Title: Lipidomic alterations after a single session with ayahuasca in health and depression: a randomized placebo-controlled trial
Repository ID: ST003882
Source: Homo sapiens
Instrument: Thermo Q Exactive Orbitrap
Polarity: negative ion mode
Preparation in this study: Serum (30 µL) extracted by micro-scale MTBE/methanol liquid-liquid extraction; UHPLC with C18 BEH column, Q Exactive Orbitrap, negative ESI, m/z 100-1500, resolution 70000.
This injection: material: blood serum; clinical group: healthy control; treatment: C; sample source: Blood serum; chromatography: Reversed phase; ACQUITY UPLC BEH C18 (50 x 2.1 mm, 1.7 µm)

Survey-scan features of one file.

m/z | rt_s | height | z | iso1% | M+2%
519.239 | 43 | 1.5e5 | - | - | -
143.991 | 43 | 7.4e4 | - | - | -
167.837 | 44 | 2.9e5 | - | - | -
181.000 | 44 | 2.7e5 | - | - | -
330.861 | 44 | 2.1e5 | - | - | -
257.103 | 44 | 1.7e5 | - | - | -
140.986 | 44 | 1.7e5 | - | - | -
427.050 | 44 | 1.6e5 | - | - | -
357.007 | 44 | 1.3e5 | - | - | -
443.242 | 44 | 1.1e5 | - | - | -
455.138 | 44 | 1.1e5 | - | - | -
227.997 | 44 | 9.0e4 | - | - | -
199.011 | 44 | 8.4e4 | - | - | -
319.140 | 44 | 8.1e4 | - | - | -
431.228 | 44 | 7.7e4 | - | - | -
197.082 | 44 | 7.7e4 | - | - | -
282.971 | 45 | 4.6e5 | - | - | -
254.882 | 45 | 4.3e5 | - | - | -
133.992 | 45 | 3.9e5 | - | - | -
203.002 | 45 | 3.4e5 | - | - | -
165.005 | 45 | 3.3e5 | - | - | -
135.895 | 45 | 2.9e5 | - | - | -
207.012 | 45 | 2.9e5 | - | - | -
425.053 | 45 | 2.7e5 | - | - | -
189.040 | 45 | 2.5e5 | - | - | -
216.909 | 45 | 2.5e5 | - | - | -
437.055 | 45 | 2.2e5 | - | - | -
201.077 | 45 | 2.1e5 | - | - | -
243.087 | 45 | 2.0e5 | - | - | -
161.045 | 45 | 1.8e5 | - | - | -
217.108 | 45 | 1.5e5 | - | - | -
260.873 | 45 | 1.5e5 | - | - | -
191.056 | 45 | 1.5e5 | - | - | -
230.997 | 45 | 1.4e5 | - | - | -
203.093 | 45 | 1.3e5 | - | - | -
259.119 | 45 | 1.3e5 | - | - | -
191.020 | 45 | 1.3e5 | - | - | -
323.021 | 45 | 1.3e5 | - | - | -
229.071 | 45 | 1.3e5 | - | - | -
259.082 | 45 | 1.2e5 | - | - | -
